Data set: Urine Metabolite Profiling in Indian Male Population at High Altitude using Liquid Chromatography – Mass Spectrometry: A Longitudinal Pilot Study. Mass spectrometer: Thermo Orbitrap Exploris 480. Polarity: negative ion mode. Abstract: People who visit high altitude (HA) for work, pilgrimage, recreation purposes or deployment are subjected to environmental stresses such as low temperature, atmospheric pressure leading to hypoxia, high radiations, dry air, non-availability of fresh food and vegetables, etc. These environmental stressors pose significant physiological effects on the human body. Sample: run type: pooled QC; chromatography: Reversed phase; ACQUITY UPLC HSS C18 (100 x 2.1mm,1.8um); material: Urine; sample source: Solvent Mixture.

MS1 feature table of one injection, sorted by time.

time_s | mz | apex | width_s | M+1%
375 | 230.9959 | 1.5e7 | 6 | -
375 | 561.1262 | 1.4e7 | 12 | -
375 | 111.0813 | 1.1e7 | 5 | -
375 | 632.2069 | 9.5e6 | 4 | -
375 | 796.3003 | 8.2e6 | 4 | -
375 | 798.3158 | 4.7e6 | 4 | -
375 | 560.0818 | 4.6e6 | 6 | -
375 | 712.2434 | 3.4e6 | 5 | -
375 | 710.2635 | 3.3e6 | 4 | -
375 | 700.2433 | 2.7e6 | 4 | -
375 | 559.1469 | 2.3e6 | 9 | -
376 | 447.2216 | 1.7e7 | 6 | 25
376 | 635.2361 | 1.4e7 | 6 | 33
376 | 551.1418 | 1.1e7 | 9 | 26
376 | 283.1539 | 9.8e6 | 7 | -
376 | 364.1316 | 4.1e6 | 8 | -
376 | 242.9959 | 2.9e6 | 4 | -
376 | 641.1521 | 2.7e6 | 5 | -
377 | 287.1489 | 1.9e7 | 5 | 17
377 | 587.1780 | 1.1e7 | 5 | 31
377 | 571.1467 | 8.7e6 | 9 | -
377 | 358.1968 | 5.3e6 | 3 | -
377 | 259.0271 | 5.2e6 | 5 | -
377 | 546.2105 | 4.7e6 | 4 | -
377 | 587.1417 | 4.1e6 | 11 | -
377 | 615.2747 | 3.9e6 | 4 | -
378 | 631.1677 | 1.5e7 | 6 | 29
378 | 347.1333 | 1.4e7 | 6 | -
378 | 197.8071 | 1.3e7 | 7 | -
378 | 399.1643 | 1.3e7 | 4 | 22
378 | 430.1158 | 8.4e6 | 4 | -
378 | 589.1938 | 7.1e6 | 5 | 27
378 | 627.1729 | 5.3e6 | 4 | -
378 | 483.1851 | 4.9e6 | 4 | -
378 | 417.1385 | 4.2e6 | 6 | -
379 | 215.0916 | 1.6e7 | 6 | 13
379 | 206.0814 | 1.3e7 | 5 | -
379 | 245.0115 | 1.2e7 | 7 | 12
379 | 343.1383 | 1.1e7 | 5 | -
379 | 397.1123 | 7.5e6 | 7 | 31
379 | 408.1317 | 6.6e6 | 4 | -
379 | 335.1699 | 5.1e6 | 7 | -
379 | 609.1837 | 4.4e6 | 8 | 26
379 | 601.1571 | 4.4e6 | 6 | -
379 | 463.1802 | 4.0e6 | 5 | -
379 | 596.1451 | 3.9e6 | 5 | -
379 | 415.1228 | 3.9e6 | 5 | -
379 | 171.1019 | 3.9e6 | 8 | -
379 | 523.1469 | 3.6e6 | 5 | -
379 | 282.1335 | 3.4e6 | 5 | -
379 | 603.1363 | 2.3e6 | 7 | -
380 | 264.0866 | 2.0e7 | 5 | -
380 | 246.0762 | 1.2e7 | 5 | -
380 | 217.0167 | 1.0e7 | 6 | -
380 | 335.1335 | 9.1e6 | 5 | -
380 | 283.1176 | 6.8e6 | 7 | -
380 | 256.1180 | 5.8e6 | 6 | -
380 | 452.1002 | 4.7e6 | 3 | -
380 | 164.0711 | 4.2e6 | 4 | -
380 | 355.1383 | 3.5e6 | 9 | -
380 | 246.0511 | 3.4e6 | 11 | -
380 | 531.1526 | 3.4e6 | 4 | -
380 | 370.0585 | 3.4e6 | 4 | -
380 | 615.2089 | 3.2e6 | 12 | -
380 | 232.0275 | 3.1e6 | 7 | -
380 | 293.0148 | 3.0e6 | 6 | -
380 | 435.0585 | 2.9e6 | 4 | -
380 | 391.1416 | 2.5e6 | 9 | -
380 | 617.1523 | 2.4e6 | 7 | -
380 | 314.1134 | 2.3e6 | 4 | -
381 | 261.1332 | 1.5e7 | 8 | 12
381 | 285.1332 | 1.0e7 | 6 | 18
381 | 403.1956 | 1.0e7 | 6 | 19
381 | 209.0811 | 7.0e6 | 5 | -
381 | 328.0848 | 6.5e6 | 4 | -
381 | 719.2744 | 4.8e6 | 7 | -
381 | 273.0063 | 4.3e6 | 8 | -
381 | 647.1627 | 3.6e6 | 8 | -
381 | 298.0015 | 3.1e6 | 5 | -
381 | 443.1175 | 2.9e6 | 5 | -
381 | 423.1853 | 2.5e6 | 7 | -
381 | 642.1848 | 2.5e6 | 6 | -
381 | 376.1419 | 2.2e6 | 8 | -
382 | 367.2222 | 1.2e7 | 5 | -
382 | 549.1627 | 7.1e6 | 13 | 29
382 | 721.2904 | 4.5e6 | 5 | -
382 | 385.1124 | 4.3e6 | 5 | -
382 | 353.0863 | 4.2e6 | 5 | -
382 | 507.1878 | 4.0e6 | 4 | -
382 | 535.1813 | 3.6e6 | 11 | -
382 | 379.1955 | 3.5e6 | 13 | -
382 | 455.1467 | 3.3e6 | 7 | -
382 | 555.2358 | 3.2e6 | 4 | -
382 | 591.2093 | 3.0e6 | 5 | -
382 | 707.3103 | 2.5e6 | 8 | -
382 | 763.3000 | 2.3e6 | 17 | -
383 | 557.2580 | 1.2e7 | 4 | -
383 | 421.1698 | 1.1e7 | 10 | -
383 | 548.2148 | 6.6e6 | 5 | -
383 | 304.1212 | 4.7e6 | 5 | -
383 | 372.1471 | 3.9e6 | 6 | -
383 | 357.1540 | 3.8e6 | 17 | -
383 | 557.1312 | 3.6e6 | 7 | -
383 | 308.1162 | 3.3e6 | 5 | -
383 | 653.2096 | 3.0e6 | 10 | -
383 | 319.1386 | 2.4e6 | 9 | -
384 | 345.1176 | 1.8e7 | 5 | 16
384 | 582.1707 | 1.3e7 | 4 | 32
384 | 229.1072 | 1.0e7 | 5 | -
384 | 393.1750 | 7.4e6 | 7 | 19
384 | 203.1279 | 6.5e6 | 4 | -
384 | 183.1020 | 6.1e6 | 6 | -
384 | 123.0812 | 5.7e6 | 4 | -
384 | 372.1108 | 4.8e6 | 4 | -
384 | 430.1886 | 4.5e6 | 5 | -
384 | 353.1226 | 4.0e6 | 13 | -
384 | 433.1697 | 3.7e6 | 19 | -
384 | 331.1208 | 3.2e6 | 8 | -
384 | 391.1957 | 2.7e6 | 29 | -
384 | 272.1573 | 2.3e6 | 9 | -
385 | 287.1489 | 1.7e7 | 9 | -
385 | 233.0115 | 1.6e7 | 6 | -
385 | 465.1958 | 1.5e7 | 7 | 23
385 | 435.1853 | 8.5e6 | 6 | 21
385 | 164.0347 | 6.1e6 | 5 | -
385 | 246.9908 | 5.1e6 | 5 | -
385 | 739.3001 | 4.3e6 | 4 | -
385 | 259.0635 | 4.2e6 | 6 | -
385 | 261.0362 | 3.9e6 | 3 | -
385 | 419.1079 | 3.8e6 | 7 | -
385 | 469.2171 | 3.7e6 | 9 | -
385 | 275.1489 | 2.9e6 | 4 | -
385 | 807.3627 | 2.9e6 | 8 | -
385 | 428.1626 | 2.5e6 | 15 | -
386 | 563.1419 | 2.0e7 | 4 | -
386 | 241.1071 | 2.0e7 | 8 | 16
386 | 755.2952 | 1.9e7 | 4 | -
386 | 445.1697 | 1.7e7 | 10 | 24
386 | 459.1490 | 1.6e7 | 8 | -
386 | 259.1176 | 1.1e7 | 5 | -
386 | 281.1383 | 7.1e6 | 5 | -
386 | 443.1542 | 6.1e6 | 7 | -
386 | 330.1004 | 5.5e6 | 10 | -
386 | 257.1020 | 4.7e6 | 7 | -
386 | 368.0793 | 4.1e6 | 9 | -
386 | 819.3254 | 3.9e6 | 3 | -
386 | 489.1384 | 3.8e6 | 6 | -
386 | 139.0760 | 3.2e6 | 7 | -
386 | 821.3418 | 3.1e6 | 4 | -
386 | 781.3102 | 2.8e6 | 4 | -
386 | 306.1368 | 2.6e6 | 5 | -
386 | 779.2946 | 2.3e6 | 4 | -
387 | 255.1227 | 1.3e7 | 5 | -
387 | 273.1332 | 1.2e7 | 5 | -
387 | 343.1383 | 1.0e7 | 7 | 19
387 | 401.1799 | 9.7e6 | 17 | -
387 | 389.1260 | 6.9e6 | 9 | -
387 | 342.1542 | 6.1e6 | 4 | -
387 | 360.1106 | 4.8e6 | 4 | -
387 | 377.1432 | 4.5e6 | 5 | -
387 | 383.0968 | 4.3e6 | 16 | -
387 | 244.1180 | 3.3e6 | 6 | -
387 | 273.1697 | 2.8e6 | 7 | -
387 | 533.1675 | 2.7e6 | 13 | -
387 | 315.1185 | 2.5e6 | 9 | -
387 | 183.0655 | 2.2e6 | 17 | -
388 | 248.0918 | 9.9e6 | 5 | -
388 | 427.1592 | 9.2e6 | 14 | -
388 | 355.1019 | 7.1e6 | 8 | -
388 | 386.1263 | 5.4e6 | 6 | -
388 | 311.0761 | 2.9e6 | 7 | -
389 | 236.0918 | 1.7e7 | 5 | 11
389 | 415.0323 | 1.7e7 | 6 | 17
389 | 585.1260 | 1.2e7 | 7 | 27
389 | 361.0584 | 9.6e6 | 7 | -
389 | 262.1107 | 8.1e6 | 6 | -
389 | 457.1698 | 7.8e6 | 11 | 20
389 | 390.1576 | 6.9e6 | 5 | -
389 | 394.0947 | 6.4e6 | 4 | -
389 | 303.0896 | 4.4e6 | 4 | -
389 | 439.1049 | 4.4e6 | 5 | -
389 | 405.1207 | 4.4e6 | 6 | -
389 | 350.1523 | 2.4e6 | 10 | -
390 | 615.1364 | 1.2e7 | 7 | 30
390 | 472.2354 | 1.1e7 | 4 | -
390 | 491.1919 | 7.3e6 | 6 | -
390 | 346.1314 | 5.7e6 | 8 | -
390 | 278.1022 | 4.1e6 | 4 | -
390 | 627.1729 | 3.8e6 | 7 | 35
390 | 206.0814 | 3.2e6 | 4 | -
390 | 588.2461 | 3.0e6 | 4 | -
390 | 306.9940 | 2.7e6 | 5 | -
390 | 288.1522 | 2.7e6 | 10 | -
390 | 637.2145 | 2.4e6 | 6 | -
391 | 347.1696 | 1.7e7 | 12 | 18
391 | 405.0480 | 1.1e7 | 7 | 15
391 | 257.0479 | 1.0e7 | 8 | -
391 | 332.1161 | 8.7e6 | 6 | 20
391 | 334.1319 | 6.9e6 | 5 | -
391 | 394.1524 | 6.9e6 | 5 | -
